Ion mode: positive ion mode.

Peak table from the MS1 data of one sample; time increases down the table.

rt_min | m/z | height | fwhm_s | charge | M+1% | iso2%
4.24 | 186.980 | 7.4e1 | 5 | - | - | -
4.24 | 126.961 | 2.8e1 | 3 | - | - | -
4.24 | 135.968 | 2.6e1 | 17 | - | - | -
4.25 | 140.993 | 9.6e1 | 31 | - | - | -
4.25 | 546.049 | 4.4e1 | 3 | - | - | -
4.26 | 251.086 | 7.1e1 | 3 | - | - | -
4.26 | 186.953 | 6.2e1 | 5 | - | - | -
4.26 | 119.959 | 3.0e1 | 16 | - | - | -
4.26 | 383.841 | 2.9e1 | 11 | - | - | -
4.26 | 385.836 | 2.3e1 | 3 | - | - | -
4.27 | 149.022 | 4.0e1 | 22 | - | - | -
4.27 | 378.841 | 2.4e1 | 9 | - | - | -
4.28 | 626.173 | 9.1e1 | 3 | 1 | 38 | -
4.28 | 443.292 | 8.3e1 | 3 | - | - | -
4.28 | 267.890 | 2.3e1 | 4 | - | - | -
4.29 | 137.963 | 6.2e1 | 89 | - | - | -
4.29 | 142.989 | 5.1e1 | 19 | - | - | -
4.29 | 350.108 | 3.1e1 | 3 | - | - | -
4.30 | 380.833 | 3.5e1 | 9 | - | - | -
4.31 | 147.933 | 7.8e1 | 36 | - | - | -
4.32 | 565.145 | 5.3e1 | 2 | - | - | -
4.33 | 297.078 | 3.9e1 | 9 | - | - | -
4.33 | 380.840 | 3.0e1 | 4 | - | - | -
4.35 | 182.962 | 6.1e1 | 9 | - | - | -
4.38 | 108.514 | 2.6e1 | 35 | - | - | -
4.39 | 524.152 | 2.6e1 | 3 | - | - | -
4.40 | 116.968 | 2.5e1 | 5 | - | - | -
4.41 | 333.087 | 6.5e1 | 4 | - | - | -
4.41 | 201.062 | 4.0e1 | 3 | - | - | -
4.41 | 384.833 | 3.7e1 | 6 | - | - | -
4.41 | 100.958 | 3.2e1 | 7 | - | - | -
4.41 | 106.065 | 2.3e1 | 3 | - | - | -
4.41 | 319.111 | 2.3e1 | 4 | - | - | -
4.41 | 510.173 | 9.2e1 | 3 | 1 | 34 | -
4.41 | 382.838 | 4.3e1 | 23 | - | - | -
4.41 | 178.085 | 4.1e1 | 4 | - | - | -
4.46 | 116.961 | 3.4e1 | 4 | - | - | -
4.46 | 124.958 | 2.6e1 | 5 | - | - | -
4.46 | 130.966 | 4.9e1 | 6 | - | - | -
4.46 | 237.063 | 4.6e1 | 4 | - | - | -
4.46 | 146.061 | 2.6e1 | 6 | - | - | -
4.47 | 411.135 | 2.8e1 | 4 | - | - | -
4.48 | 182.961 | 5.4e1 | 6 | - | - | -
4.48 | 380.831 | 3.4e1 | 4 | - | - | -
4.49 | 741.212 | 2.8e1 | 4 | - | - | -
4.49 | 119.958 | 2.7e1 | 15 | - | - | -
4.50 | 181.119 | 5.0e1 | 3 | - | - | -
4.50 | 142.986 | 4.2e1 | 6 | - | - | -
4.51 | 126.966 | 3.2e1 | 19 | - | - | -
4.51 | 108.961 | 2.9e1 | 27 | - | - | -
4.52 | 130.969 | 3.3e1 | 4 | - | - | -
4.52 | 133.931 | 2.6e1 | 18 | - | - | -
4.54 | 1210.228 | 9.8e1 | 3 | - | - | -
4.54 | 1180.302 | 9.7e1 | 3 | - | - | -
4.54 | 919.135 | 8.7e1 | 3 | 1 | 38 | -
4.54 | 635.083 | 7.6e1 | 4 | - | - | -
4.54 | 347.164 | 7.5e1 | 3 | - | - | -
4.54 | 706.046 | 5.6e1 | 4 | - | - | -
4.54 | 1163.334 | 4.9e1 | 2 | - | - | -
4.54 | 637.080 | 4.7e1 | 2 | - | - | -
4.54 | 925.138 | 4.4e1 | 3 | - | - | -
4.54 | 959.258 | 4.4e1 | 2 | - | - | -
4.54 | 363.133 | 4.4e1 | 2 | - | - | -
4.54 | 709.051 | 4.0e1 | 3 | - | - | -
4.54 | 575.076 | 2.9e1 | 5 | - | - | -
4.54 | 636.094 | 2.9e1 | 5 | - | - | -
4.54 | 673.940 | 2.6e1 | 3 | - | - | -
4.54 | 673.103 | 2.4e1 | 3 | - | - | -
4.55 | 707.043 | 9.8e1 | 3 | - | - | -
4.55 | 705.043 | 7.2e1 | 4 | - | - | -
4.55 | 1157.325 | 6.0e1 | 3 | - | - | -
4.55 | 548.062 | 5.9e1 | 5 | 1 | 23 | -
4.55 | 646.087 | 5.3e1 | 3 | - | - | -
4.55 | 715.113 | 5.0e1 | 4 | - | - | -
4.55 | 701.042 | 4.5e1 | 5 | - | - | -
4.55 | 685.078 | 4.1e1 | 4 | - | - | -
4.55 | 129.052 | 3.9e1 | 5 | - | - | -
4.55 | 628.078 | 3.6e1 | 3 | 1 | 49 | -
4.55 | 1285.212 | 3.5e1 | 3 | - | - | -
4.55 | 722.120 | 3.0e1 | 3 | - | - | -
4.55 | 619.120 | 2.5e1 | 3 | - | - | -
4.56 | 923.132 | 8.0e1 | 3 | - | - | -
4.56 | 680.102 | 7.0e1 | 4 | - | - | -
4.56 | 704.041 | 6.4e1 | 3 | - | - | -
4.60 | 154.965 | 8.7e1 | 68 | - | - | -
4.60 | 126.968 | 2.6e1 | 8 | - | - | -
4.63 | 178.987 | 4.3e1 | 4 | - | - | -
4.63 | 385.835 | 2.8e1 | 6 | - | - | -
4.63 | 381.829 | 2.5e1 | 4 | - | - | -
4.65 | 142.989 | 4.4e1 | 19 | - | - | -
4.65 | 437.144 | 3.1e1 | 3 | - | - | -
4.66 | 140.952 | 8.2e1 | 8 | - | - | -
4.66 | 182.961 | 6.0e1 | 16 | - | - | -
4.66 | 178.989 | 5.1e1 | 55 | - | - | -
4.66 | 603.206 | 3.2e1 | 5 | - | - | -
4.66 | 156.987 | 2.7e1 | 4 | - | - | -
4.67 | 149.020 | 3.5e1 | 18 | - | - | -
4.67 | 116.955 | 2.8e1 | 4 | - | - | -
4.67 | 102.505 | 2.4e1 | 14 | - | - | -
4.67 | 141.983 | 2.4e1 | 4 | - | - | -
4.68 | 124.959 | 2.5e1 | 15 | - | - | -
4.68 | 130.063 | 5.8e1 | 3 | - | - | -
4.68 | 310.091 | 3.3e1 | 3 | - | - | -
4.68 | 135.968 | 2.6e1 | 7 | - | - | -
4.69 | 306.092 | 5.3e1 | 3 | - | - | -
4.69 | 305.086 | 3.2e1 | 4 | - | - | -
4.70 | 381.836 | 2.3e1 | 10 | - | - | -
4.71 | 102.507 | 2.4e1 | 10 | - | - | -
4.72 | 307.963 | 3.7e1 | 3 | - | - | -
4.72 | 133.929 | 2.3e1 | 14 | - | - | -
4.73 | 149.933 | 5.9e1 | 12 | - | - | -
4.74 | 564.058 | 2.4e1 | 2 | - | - | -
4.74 | 563.063 | 8.7e1 | 3 | - | - | -
4.74 | 373.120 | 4.5e1 | 4 | - | - | -
4.74 | 458.113 | 3.8e1 | 4 | - | - | -
4.74 | 336.077 | 2.3e1 | 3 | - | - | -
4.75 | 100.960 | 3.4e1 | 8 | - | - | -
4.75 | 116.967 | 3.1e1 | 4 | - | - | -
4.78 | 140.994 | 9.1e1 | 20 | - | - | -
4.78 | 100.957 | 3.9e1 | 10 | - | - | -
4.79 | 141.957 | 9.8e1 | 7 | - | - | -
4.79 | 133.975 | 4.9e1 | 22 | - | - | -
4.81 | 471.118 | 4.1e1 | 8 | - | - | -
4.81 | 297.077 | 3.8e1 | 29 | - | - | -
4.82 | 489.131 | 3.5e1 | 3 | - | - | -
4.82 | 408.005 | 2.8e1 | 4 | - | - | -
4.83 | 373.074 | 1.0e2 | 3 | - | - | -
4.83 | 688.250 | 7.7e1 | 3 | 1 | 45 | -
4.83 | 320.019 | 7.1e1 | 4 | - | - | -
4.83 | 766.088 | 6.3e1 | 2 | 1 | 58 | -
4.83 | 733.082 | 4.6e1 | 2 | - | - | -
4.83 | 654.927 | 4.1e1 | 3 | - | - | -
4.83 | 372.122 | 3.9e1 | 3 | - | - | -
4.83 | 236.951 | 3.3e1 | 3 | - | - | -
4.83 | 365.040 | 3.1e1 | 4 | - | - | -
4.84 | 771.090 | 8.6e1 | 2 | - | - | -
4.84 | 477.031 | 7.6e1 | 4 | 1 | 38 | -
4.84 | 748.085 | 7.5e1 | 2 | - | - | -
4.84 | 371.023 | 7.0e1 | 4 | - | - | -
4.84 | 621.060 | 6.5e1 | 3 | - | - | -
4.84 | 327.066 | 5.9e1 | 3 | - | - | -
4.84 | 342.083 | 5.9e1 | 4 | - | - | -
4.84 | 776.074 | 5.9e1 | 3 | - | - | -
4.84 | 417.959 | 5.6e1 | 5 | - | - | -
4.84 | 415.009 | 5.5e1 | 2 | - | - | -
4.84 | 412.000 | 5.0e1 | 4 | - | - | -
4.84 | 187.981 | 4.1e1 | 3 | - | - | -
4.84 | 369.001 | 3.9e1 | 5 | - | - | -
4.84 | 601.049 | 3.7e1 | 3 | - | - | -
4.84 | 351.014 | 3.7e1 | 5 | - | - | -
4.84 | 416.982 | 3.3e1 | 3 | - | - | -
4.84 | 658.909 | 3.3e1 | 2 | - | - | -
4.84 | 147.042 | 2.9e1 | 2 | - | - | -
4.84 | 607.971 | 2.3e1 | 3 | - | - | -
4.85 | 325.050 | 9.7e1 | 5 | - | - | -
4.85 | 251.181 | 4.1e1 | 5 | - | - | -
4.85 | 658.201 | 3.8e1 | 6 | - | - | -
4.85 | 484.974 | 3.5e1 | 4 | - | - | -
4.85 | 655.907 | 3.0e1 | 3 | - | - | -
4.85 | 185.972 | 3.1e1 | 5 | - | - | -
4.87 | 177.050 | 6.1e1 | 10 | - | - | -
4.89 | 135.969 | 2.6e1 | 6 | - | - | -
4.90 | 175.038 | 9.3e1 | 5 | - | - | -
4.90 | 396.022 | 9.1e1 | 3 | - | - | -
4.90 | 533.018 | 5.4e1 | 4 | - | - | -
4.90 | 466.954 | 3.1e1 | 3 | - | - | -
4.90 | 379.848 | 2.3e1 | 4 | - | - | -
4.91 | 531.018 | 1.0e2 | 3 | - | - | -
4.91 | 734.076 | 7.4e1 | 4 | - | - | -
4.91 | 325.053 | 5.3e1 | 4 | - | - | -
4.91 | 862.967 | 5.1e1 | 2 | - | - | -
4.91 | 439.026 | 4.8e1 | 4 | - | - | -
4.91 | 719.106 | 3.2e1 | 2 | - | - | -
4.92 | 400.993 | 9.4e1 | 4 | - | - | -
4.92 | 431.019 | 8.0e1 | 5 | - | - | -
4.92 | 748.086 | 6.1e1 | 5 | - | - | -
4.92 | 581.916 | 3.0e1 | 4 | - | - | -
4.93 | 746.108 | 5.5e1 | 2 | - | - | -
4.93 | 186.953 | 3.2e1 | 3 | - | - | -
4.94 | 235.966 | 1.0e2 | 5 | - | - | -
4.94 | 277.957 | 8.6e1 | 4 | - | - | -
4.94 | 137.990 | 8.5e1 | 4 | - | - | -
4.94 | 751.051 | 7.2e1 | 3 | - | - | -
4.94 | 585.052 | 6.9e1 | 3 | - | - | -
4.94 | 207.985 | 6.7e1 | 4 | - | - | -
4.94 | 473.979 | 5.6e1 | 4 | - | - | -
4.94 | 567.026 | 3.7e1 | 3 | - | - | -
4.94 | 475.965 | 3.1e1 | 2 | - | - | -
4.94 | 147.991 | 3.0e1 | 3 | - | - | -
4.94 | 144.047 | 2.6e1 | 3 | - | - | -
4.94 | 273.158 | 2.3e1 | 5 | - | - | -
4.95 | 283.939 | 8.9e1 | 4 | - | - | -
4.95 | 322.952 | 8.8e1 | 5 | - | - | -
4.95 | 294.955 | 8.4e1 | 4 | - | - | -
4.95 | 163.945 | 7.7e1 | 5 | - | - | -
4.95 | 234.961 | 7.3e1 | 4 | - | - | -
4.95 | 236.958 | 6.0e1 | 3 | - | - | -
4.95 | 146.995 | 6.0e1 | 4 | - | - | -
4.95 | 269.926 | 5.3e1 | 4 | - | - | -
4.95 | 290.965 | 4.9e1 | 3 | - | - | -
4.95 | 237.965 | 4.6e1 | 3 | - | - | -
4.95 | 318.958 | 4.3e1 | 4 | - | - | -
4.95 | 118.067 | 4.0e1 | 5 | - | - | -
4.95 | 296.945 | 3.8e1 | 3 | - | - | -
4.95 | 251.961 | 3.5e1 | 3 | - | - | -
4.95 | 194.026 | 3.1e1 | 4 | - | - | -
4.95 | 261.973 | 3.0e1 | 4 | - | - | -
4.97 | 177.052 | 7.4e1 | 9 | - | - | -
4.97 | 178.985 | 4.6e1 | 5 | - | - | -
4.97 | 281.044 | 2.5e1 | 9 | - | - | -
4.99 | 126.967 | 2.4e1 | 10 | - | - | -
5.00 | 573.262 | 4.9e1 | 3 | - | - | -
5.00 | 229.135 | 2.3e1 | 4 | - | - | -
5.01 | 128.950 | 4.4e1 | 18 | - | - | -
5.01 | 142.988 | 4.3e1 | 7 | - | - | -
5.01 | 563.059 | 3.7e1 | 6 | - | - | -
5.01 | 297.076 | 3.6e1 | 4 | - | - | -
5.01 | 325.097 | 3.1e1 | 5 | - | - | -
5.01 | 124.962 | 2.4e1 | 5 | - | - | -
5.02 | 114.959 | 4.5e1 | 18 | - | - | -
5.02 | 380.835 | 2.6e1 | 5 | - | - | -
5.03 | 229.140 | 2.9e1 | 3 | - | - | -
5.05 | 141.958 | 9.2e1 | 27 | - | - | -
5.07 | 382.837 | 3.2e1 | 7 | - | - | -
5.07 | 102.091 | 2.7e1 | 29 | - | - | -
5.07 | 517.050 | 2.3e1 | 3 | - | - | -
5.07 | 182.959 | 5.0e1 | 9 | - | - | -
5.07 | 176.110 | 2.7e1 | 3 | - | - | -
5.08 | 147.933 | 7.7e1 | 17 | - | - | -
5.08 | 178.989 | 5.2e1 | 10 | - | - | -
5.10 | 350.111 | 9.2e1 | 3 | - | - | -
5.10 | 423.206 | 3.3e1 | 4 | - | - | -
5.11 | 139.986 | 7.3e1 | 36 | - | - | -
5.12 | 140.951 | 9.2e1 | 16 | - | - | -
5.12 | 126.967 | 2.8e1 | 5 | - | - | -
5.12 | 512.156 | 7.4e1 | 3 | - | - | -
5.12 | 149.022 | 4.4e1 | 30 | - | - | -
5.12 | 297.077 | 3.3e1 | 3 | - | - | -
5.14 | 187.924 | 2.4e1 | 5 | - | - | -
5.14 | 135.970 | 2.3e1 | 9 | - | - | -
5.16 | 140.991 | 1.0e2 | 9 | - | - | -
5.16 | 156.987 | 3.0e1 | 7 | - | - | -
5.17 | 297.082 | 3.5e1 | 4 | - | - | -
5.18 | 149.931 | 7.2e1 | 26 | - | - | -
5.19 | 281.049 | 2.5e1 | 5 | - | - | -
5.20 | 502.163 | 3.2e1 | 3 | - | - | -
5.20 | 108.961 | 2.4e1 | 17 | - | - | -
5.22 | 147.935 | 7.4e1 | 4 | - | - | -
5.23 | 512.151 | 8.5e1 | 3 | 1 | 32 | -
5.23 | 114.960 | 4.7e1 | 3 | - | - | -
5.24 | 281.042 | 2.4e1 | 5 | - | - | -
5.25 | 537.110 | 2.8e1 | 5 | - | - | -
5.26 | 140.991 | 8.3e1 | 6 | - | - | -
5.27 | 799.293 | 3.3e1 | 4 | - | - | -
5.28 | 429.040 | 3.0e1 | 3 | - | - | -
5.28 | 267.892 | 2.7e1 | 8 | - | - | -
5.29 | 130.064 | 4.2e1 | 4 | - | - | -
5.29 | 162.986 | 2.8e1 | 5 | - | - | -
5.29 | 163.130 | 2.6e1 | 4 | - | - | -
5.30 | 182.961 | 6.5e1 | 55 | - | - | -
5.30 | 162.990 | 3.0e1 | 3 | - | - | -
5.30 | 108.963 | 2.4e1 | 7 | - | - | -
5.30 | 187.923 | 2.4e1 | 3 | - | - | -
5.31 | 156.985 | 2.7e1 | 5 | - | - | -
5.32 | 147.932 | 6.8e1 | 6 | - | - | -
5.32 | 142.992 | 4.0e1 | 3 | - | - | -
5.32 | 153.958 | 2.3e1 | 19 | - | - | -
5.34 | 383.837 | 2.4e1 | 8 | - | - | -
5.35 | 502.164 | 6.2e1 | 3 | - | - | -
5.35 | 298.859 | 2.4e1 | 4 | - | - | -
5.36 | 128.950 | 4.9e1 | 16 | - | - | -
5.37 | 100.960 | 4.0e1 | 5 | - | - | -
5.37 | 159.066 | 3.0e1 | 4 | - | - | -
5.37 | 135.972 | 2.6e1 | 12 | - | - | -
5.38 | 114.959 | 4.7e1 | 11 | - | - | -
5.38 | 575.178 | 2.4e1 | 3 | - | - | -
5.39 | 119.957 | 3.6e1 | 33 | - | - | -
5.39 | 133.930 | 2.8e1 | 17 | - | - | -
5.40 | 133.974 | 5.5e1 | 35 | - | - | -
5.40 | 142.991 | 3.9e1 | 10 | - | - | -
5.41 | 130.966 | 4.3e1 | 30 | - | - | -
5.41 | 297.077 | 4.2e1 | 23 | - | - | -
5.41 | 658.228 | 3.3e1 | 4 | - | - | -
5.42 | 141.957 | 9.3e1 | 29 | - | - | -
5.43 | 137.963 | 7.4e1 | 71 | - | - | -
5.45 | 118.961 | 2.6e1 | 15 | - | - | -
5.47 | 142.986 | 4.6e1 | 6 | - | - | -
5.47 | 111.519 | 2.8e1 | 15 | - | - | -
5.48 | 871.309 | 3.4e1 | 5 | - | - | -
5.51 | 382.831 | 2.6e1 | 9 | - | - | -
5.52 | 462.968 | 2.8e1 | 4 | - | - | -
5.53 | 460.980 | 4.1e1 | 2 | - | - | -
5.53 | 381.020 | 2.9e1 | 3 | - | - | -
5.56 | 102.090 | 2.4e1 | 12 | - | - | -
5.58 | 147.931 | 8.0e1 | 4 | - | - | -
5.58 | 142.986 | 3.8e1 | 3 | - | - | -
5.58 | 126.968 | 2.9e1 | 17 | - | - | -
5.58 | 153.962 | 2.4e1 | 11 | - | - | -
5.59 | 135.967 | 2.4e1 | 8 | - | - | -
5.61 | 133.930 | 2.7e1 | 24 | - | - | -
5.61 | 745.260 | 6.5e1 | 5 | - | - | -
5.61 | 746.254 | 3.0e1 | 3 | - | - | -
5.61 | 156.988 | 2.4e1 | 4 | - | - | -
5.63 | 202.123 | 6.9e1 | 3 | 1 | 15 | -
5.63 | 187.923 | 3.6e1 | 4 | - | - | -
5.64 | 207.156 | 8.5e1 | 4 | - | - | -
5.64 | 128.951 | 4.3e1 | 22 | - | - | -
5.65 | 229.137 | 6.0e1 | 3 | - | - | -
5.65 | 114.961 | 3.9e1 | 3 | - | - | -
5.65 | 102.506 | 3.2e1 | 26 | - | - | -
5.65 | 690.237 | 3.0e1 | 4 | - | - | -
5.66 | 149.023 | 4.2e1 | 33 | - | - | -
5.66 | 718.234 | 2.9e1 | 4 | - | - | -
5.67 | 665.273 | 8.3e1 | 4 | - | - | -
5.68 | 177.054 | 5.1e1 | 12 | - | - | -
5.70 | 140.995 | 6.6e1 | 4 | - | - | -
5.72 | 142.989 | 4.5e1 | 10 | - | - | -
5.72 | 188.962 | 2.5e1 | 3 | - | - | -
5.72 | 809.315 | 8.1e1 | 3 | - | - | -
5.72 | 111.518 | 2.4e1 | 22 | - | - | -
5.75 | 186.969 | 8.2e1 | 2 | - | - | -
5.77 | 135.969 | 2.8e1 | 20 | - | - | -
5.78 | 182.959 | 6.3e1 | 13 | - | - | -
5.79 | 154.966 | 8.0e1 | 51 | - | - | -
5.79 | 171.147 | 2.7e1 | 7 | - | - | -
5.80 | 100.956 | 3.2e1 | 37 | - | - | -
5.81 | 114.958 | 4.9e1 | 38 | - | - | -
5.82 | 128.053 | 6.3e1 | 4 | - | - | -
5.82 | 297.944 | 5.4e1 | 3 | - | - | -
5.82 | 299.945 | 4.9e1 | 3 | - | - | -
5.82 | 293.975 | 4.8e1 | 4 | - | - | -
5.83 | 241.195 | 7.5e1 | 2 | 2 | 30 | -
5.83 | 297.080 | 3.4e1 | 5 | - | - | -
5.85 | 141.956 | 8.4e1 | 9 | - | - | -
5.86 | 358.131 | 5.9e1 | 3 | - | - | -
5.86 | 241.193 | 3.4e1 | 2 | - | - | -
5.86 | 153.958 | 2.6e1 | 16 | - | - | -
5.87 | 142.987 | 4.2e1 | 4 | - | - | -
5.87 | 141.984 | 2.9e1 | 16 | - | - | -
5.88 | 128.951 | 4.9e1 | 29 | - | - | -
5.88 | 187.922 | 2.7e1 | 4 | - | - | -
5.88 | 108.962 | 2.7e1 | 25 | - | - | -
5.88 | 281.050 | 2.4e1 | 6 | - | - | -
5.89 | 736.297 | 4.8e1 | 3 | - | - | -
5.89 | 267.891 | 2.3e1 | 5 | 1 | 26 | -
5.89 | 106.906 | 2.4e1 | 18 | - | - | -
5.90 | 139.989 | 6.2e1 | 6 | - | - | -
5.91 | 154.965 | 7.3e1 | 222 | - | - | -
5.92 | 573.271 | 2.7e1 | 4 | - | - | -
5.95 | 140.992 | 8.7e1 | 39 | - | - | -
5.97 | 459.122 | 8.3e1 | 4 | - | - | -
5.97 | 586.076 | 8.1e1 | 3 | - | - | -
5.97 | 547.053 | 6.7e1 | 4 | - | - | -
5.97 | 588.078 | 4.9e1 | 3 | - | - | -
5.97 | 542.075 | 3.5e1 | 2 | - | - | -
5.98 | 488.126 | 1.0e2 | 3 | - | - | -
5.98 | 356.119 | 6.5e1 | 3 | - | - | -
5.98 | 458.112 | 3.6e1 | 4 | - | - | -
5.99 | 231.972 | 5.8e1 | 2 | - | - | -
5.99 | 142.989 | 4.2e1 | 14 | - | - | -
6.00 | 185.983 | 2.5e1 | 18 | - | - | -
6.00 | 102.506 | 2.4e1 | 40 | - | - | -
6.00 | 100.959 | 3.0e1 | 8 | - | - | -
6.04 | 141.956 | 7.3e1 | 2 | - | - | -
6.09 | 543.205 | 3.5e1 | 3 | - | - | -
6.10 | 119.958 | 3.1e1 | 14 | - | - | -
6.11 | 139.988 | 6.6e1 | 4 | - | - | -
6.11 | 178.989 | 6.0e1 | 62 | - | - | -
6.11 | 124.960 | 2.9e1 | 20 | - | - | -
6.11 | 178.991 | 5.9e1 | 18 | - | - | -
6.11 | 133.932 | 2.5e1 | 8 | - | - | -
6.12 | 141.959 | 8.1e1 | 5 | - | - | -
6.13 | 141.956 | 7.9e1 | 17 | - | - | -
6.14 | 106.909 | 2.3e1 | 5 | - | - | -
6.16 | 366.118 | 2.9e1 | 4 | - | - | -
6.16 | 182.960 | 6.2e1 | 23 | - | - | -
6.16 | 156.990 | 2.7e1 | 22 | - | - | -
6.22 | 267.890 | 2.3e1 | 5 | - | - | -
6.23 | 343.257 | 5.6e1 | 3 | - | - | -
6.23 | 297.080 | 3.2e1 | 11 | - | - | -
6.25 | 108.513 | 2.6e1 | 5 | - | - | -
6.26 | 106.906 | 2.4e1 | 5 | - | - | -
6.27 | 187.925 | 3.1e1 | 10 | - | - | -
6.27 | 100.958 | 3.0e1 | 8 | - | - | -
6.28 | 176.954 | 2.3e1 | 6 | - | - | -
6.29 | 677.271 | 3.4e1 | 3 | - | - | -
6.29 | 108.962 | 3.4e1 | 74 | - | - | -
6.30 | 149.021 | 4.2e1 | 10 | - | - | -
6.32 | 399.034 | 3.0e1 | 2 | - | - | -
6.32 | 231.970 | 2.6e1 | 3 | - | - | -
6.32 | 281.047 | 2.4e1 | 7 | - | - | -
6.32 | 135.930 | 2.8e1 | 3 | - | - | -
6.32 | 102.091 | 2.7e1 | 22 | - | - | -
6.33 | 114.954 | 4.0e1 | 8 | - | - | -
6.35 | 178.987 | 6.1e1 | 5 | - | - | -
6.35 | 156.990 | 2.6e1 | 7 | - | - | -
6.36 | 149.023 | 3.8e1 | 3 | - | - | -
6.36 | 119.959 | 3.0e1 | 18 | - | - | -
6.36 | 116.968 | 2.8e1 | 5 | - | - | -
6.37 | 188.970 | 2.4e1 | 5 | - | - | -
